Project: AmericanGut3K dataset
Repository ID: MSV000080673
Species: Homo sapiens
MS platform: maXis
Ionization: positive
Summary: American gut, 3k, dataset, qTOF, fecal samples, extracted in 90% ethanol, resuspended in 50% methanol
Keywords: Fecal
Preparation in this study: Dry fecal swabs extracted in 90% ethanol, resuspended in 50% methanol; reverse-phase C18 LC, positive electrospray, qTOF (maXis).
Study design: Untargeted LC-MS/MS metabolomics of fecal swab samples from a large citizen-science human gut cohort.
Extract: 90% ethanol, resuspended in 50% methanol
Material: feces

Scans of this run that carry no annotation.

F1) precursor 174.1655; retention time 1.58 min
{"ms2": [[86.0981, 1.00], [100.0759, 0.12], [131.9415, 0.12], [139.0536, 0.26], [146.9946, 0.18], [147.0178, 0.23], [154.9674, 0.21], [155.0584, 0.12], [155.0847, 0.33], [156.1368, 0.58], [157.1388, 0.22]]}

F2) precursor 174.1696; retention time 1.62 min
{"ms2": [[85.9639, 0.16], [86.0954, 1.00], [87.0997, 0.30], [100.0681, 0.20], [104.1247, 0.14], [114.0936, 0.17], [119.0046, 0.20], [128.9919, 0.13], [131.9287, 0.15], [137.0976, 0.13], [150.0192, 0.20], [156.1360, 0.27], [157.1402, 0.45], [174.1688, 0.55]]}

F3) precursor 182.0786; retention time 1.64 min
{"ms2": [[83.0471, 0.09], [84.9572, 0.06], [90.9480, 0.14], [113.9625, 0.21], [117.9405, 0.06], [134.9389, 0.06], [140.0659, 0.05], [143.0368, 0.11], [157.9682, 0.08], [158.1884, 0.06], [159.9728, 0.18], [182.0789, 1.00]]}

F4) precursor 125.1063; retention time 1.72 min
{"ms2": [[82.0626, 0.08], [84.9589, 1.00], [102.9709, 0.06], [120.9606, 0.08], [120.9770, 0.06]]}

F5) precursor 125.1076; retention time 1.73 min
{"ms2": [[82.0631, 0.10], [83.0606, 0.07], [84.9596, 1.00], [102.9659, 0.09], [106.9926, 0.06], [108.9877, 0.08]]}

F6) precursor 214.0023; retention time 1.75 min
{"ms2": [[85.9633, 0.05], [120.9806, 0.05], [139.0870, 1.00], [149.9783, 0.05], [153.1301, 0.05], [158.9297, 0.05], [161.0523, 0.06], [167.9997, 0.27], [170.0111, 0.04], [183.0528, 0.04], [186.0042, 0.11], [187.0181, 0.05], [192.0348, 0.05], [196.1514, 0.09]]}

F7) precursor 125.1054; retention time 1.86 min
{"ms2": [[82.0661, 0.33], [82.9411, 0.05], [83.0670, 0.10], [84.0430, 0.07], [84.9590, 1.00], [102.9713, 0.12], [107.0545, 0.08], [108.0831, 0.04], [125.1069, 0.23]]}

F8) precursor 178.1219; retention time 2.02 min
{"ms2": [[84.0806, 0.07], [91.0562, 0.12], [99.0779, 0.05], [118.9183, 0.04], [119.0494, 0.13], [130.9995, 0.06], [149.0202, 0.07], [150.0157, 0.12], [158.9641, 0.09], [178.1229, 1.00]]}

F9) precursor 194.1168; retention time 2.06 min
{"ms2": [[135.0456, 0.22], [138.0932, 0.07], [150.9440, 0.10], [153.0023, 0.06], [164.9821, 0.14], [169.9550, 0.07], [194.1155, 1.00]]}

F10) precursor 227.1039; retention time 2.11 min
{"ms2": [[84.0435, 0.18], [116.0604, 0.05], [124.0729, 0.06], [174.9493, 0.05], [181.0579, 0.04], [181.0960, 0.30], [181.9477, 0.05], [182.1003, 0.04], [182.9538, 0.06], [208.0071, 0.05], [209.0924, 1.00], [209.8571, 0.05], [210.0069, 0.06], [227.1000, 0.38]]}

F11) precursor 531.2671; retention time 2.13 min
{"ms2": [[145.1355, 0.03], [165.9935, 0.03], [242.0968, 0.04], [274.1377, 0.04], [275.1136, 0.03], [276.7611, 0.03], [277.1273, 1.00], [278.1276, 0.11], [279.1299, 0.04], [292.0340, 0.03], [294.0911, 0.03], [356.0895, 0.04], [411.0992, 0.04], [445.9770, 0.04]]}

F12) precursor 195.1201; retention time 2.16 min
{"ms2": [[89.0582, 0.54], [99.0435, 0.08], [100.0766, 0.06], [107.0689, 0.12], [116.0025, 0.07], [132.0659, 0.13], [133.0850, 0.40], [134.0994, 0.10], [134.9936, 0.11], [135.0435, 0.09], [136.0332, 0.08], [167.1186, 0.17], [177.0293, 0.11], [195.1187, 1.00]]}

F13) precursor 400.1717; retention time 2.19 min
{"ms2": [[133.9653, 0.10], [162.0600, 0.08], [195.1135, 0.13], [208.0884, 0.07], [220.0581, 0.07], [263.1024, 0.07], [291.0964, 0.19], [309.1095, 1.00], [310.1096, 0.14], [327.1181, 0.12], [361.8740, 0.07], [367.0082, 0.09], [384.1735, 0.07], [400.1738, 0.80]]}

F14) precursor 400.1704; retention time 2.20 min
{"ms2": [[190.0502, 0.24], [195.1166, 0.09], [263.1028, 0.14], [268.0913, 0.13], [291.0957, 0.09], [296.9842, 0.09], [307.0062, 0.11], [309.1077, 1.00], [327.1230, 0.20], [365.1603, 0.14], [382.1605, 0.11], [398.1371, 0.18], [398.2002, 0.19], [400.1705, 0.60]]}

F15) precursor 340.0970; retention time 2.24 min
{"ms2": [[106.9962, 0.58], [116.0746, 0.44], [131.0181, 0.49], [148.0433, 0.60], [195.1155, 0.65], [208.0977, 0.68], [218.0354, 0.42], [223.0223, 1.00], [259.7388, 0.49], [278.1830, 0.39], [288.1283, 0.42], [323.1772, 0.42], [324.0216, 0.49], [338.1800, 0.43]]}

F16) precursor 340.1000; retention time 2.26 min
{"ms2": [[106.9968, 0.18], [131.0148, 0.13], [148.0429, 0.18], [193.0671, 0.12], [223.0212, 0.56], [225.0113, 0.11], [277.0683, 0.10], [294.0957, 0.19], [323.0687, 0.17], [327.8191, 0.11], [330.1009, 0.10], [338.1483, 0.09], [338.1732, 0.13], [340.1011, 1.00]]}

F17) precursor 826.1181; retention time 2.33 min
{"ms2": [[146.0611, 0.13], [188.0723, 0.08], [189.0755, 0.09], [205.0924, 0.20], [224.0230, 0.07], [237.8912, 0.07], [248.9098, 0.06], [415.9694, 0.09], [477.9916, 0.09], [512.2119, 0.06], [540.0027, 0.10], [541.0032, 0.08], [622.0306, 1.00], [623.0269, 0.16]]}

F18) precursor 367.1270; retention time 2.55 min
{"ms2": [[109.1029, 0.07], [114.0921, 0.07], [137.0568, 0.06], [145.0212, 0.12], [157.0179, 0.06], [233.0667, 0.11], [251.0793, 0.11], [277.0941, 0.33], [282.8334, 0.06], [307.0474, 0.06], [321.1206, 1.00], [348.1052, 0.06], [351.1646, 0.07], [365.1334, 0.07]]}

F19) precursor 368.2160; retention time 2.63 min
{"ms2": [[108.0435, 0.09], [164.9282, 0.06], [168.0465, 0.07], [168.0660, 0.06], [220.1360, 0.06], [221.1307, 0.06], [227.0689, 0.09], [230.9212, 0.08], [238.1514, 0.14], [258.1195, 0.07], [265.1112, 0.07], [327.0618, 0.06], [348.0075, 0.08], [368.2125, 1.00]]}

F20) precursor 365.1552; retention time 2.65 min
{"ms2": [[86.0963, 0.12], [108.0432, 0.09], [133.0906, 0.20], [155.1047, 0.10], [182.0832, 0.14], [204.9861, 0.12], [226.1173, 0.11], [315.9682, 0.09], [344.9774, 0.13], [345.1570, 0.10], [347.1223, 0.18], [347.1658, 0.24], [363.1596, 0.27], [365.1587, 1.00]]}

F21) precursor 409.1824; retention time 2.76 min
{"ms2": [[125.0961, 0.03], [199.0396, 0.03], [205.0866, 0.03], [217.0762, 0.04], [248.0742, 0.03], [266.1833, 0.05], [339.2089, 0.05], [353.1312, 0.03], [354.0068, 0.04], [365.1594, 0.03], [370.0961, 0.04], [407.1950, 0.21], [407.2608, 0.04], [409.1811, 1.00]]}

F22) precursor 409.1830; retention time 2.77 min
{"ms2": [[349.1819, 0.10], [350.1807, 0.03], [407.1891, 1.00], [409.1860, 0.19]]}

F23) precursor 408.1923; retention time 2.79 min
{"ms2": [[349.1836, 0.49], [350.1842, 0.05], [408.1924, 1.00]]}

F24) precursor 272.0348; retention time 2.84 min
{"ms2": [[92.0488, 0.14], [108.0439, 0.14], [116.0283, 0.04], [156.0113, 1.00], [157.0138, 0.07], [158.0075, 0.05], [272.0341, 0.06]]}

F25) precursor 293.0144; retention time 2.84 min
{"ms2": [[134.0663, 0.06], [145.0466, 0.06], [146.0603, 0.06], [156.0098, 0.05], [160.0437, 0.06], [191.1296, 0.06], [199.9572, 0.07], [252.0126, 0.08], [252.9655, 0.06], [259.1927, 0.05], [268.0616, 0.07], [272.9181, 0.10], [291.2022, 0.05], [293.0128, 1.00]]}

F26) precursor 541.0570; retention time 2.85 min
{"ms2": [[108.0431, 0.02], [116.0294, 0.02], [156.0108, 0.51], [157.0166, 0.03], [271.0317, 1.00], [272.0334, 0.16], [273.0285, 0.11], [274.0303, 0.02]]}

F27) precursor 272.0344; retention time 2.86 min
{"ms2": [[92.0490, 0.11], [108.0437, 0.14], [116.0273, 0.03], [156.0111, 1.00], [157.0136, 0.08], [158.0074, 0.04], [272.0350, 0.06]]}

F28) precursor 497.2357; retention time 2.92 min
{"ms2": [[160.0138, 0.03], [204.9804, 0.04], [330.0414, 0.03], [421.9874, 0.03], [427.0675, 0.04], [436.1072, 0.03], [453.2153, 0.03], [462.2607, 0.03], [474.5201, 0.03], [478.1635, 0.05], [483.2669, 0.04], [495.0924, 0.03], [495.2392, 0.14], [497.2356, 1.00]]}

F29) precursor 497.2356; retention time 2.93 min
{"ms2": [[119.0883, 0.02], [204.9800, 0.02], [227.0526, 0.02], [231.1151, 0.02], [240.9963, 0.02], [305.1523, 0.02], [346.9246, 0.02], [437.2346, 0.09], [438.2383, 0.04], [439.2463, 0.02], [459.0530, 0.02], [488.7393, 0.02], [495.2412, 0.47], [497.2344, 1.00]]}

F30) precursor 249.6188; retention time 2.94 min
{"ms2": [[145.0164, 0.17], [163.0296, 0.14], [172.1654, 0.09], [181.0416, 0.12], [182.0744, 0.10], [187.0244, 0.09], [196.0891, 0.18], [205.0918, 0.75], [207.0554, 0.28], [208.0870, 0.09], [218.0996, 0.21], [221.0695, 0.11], [227.1040, 1.00], [233.0693, 0.36]]}
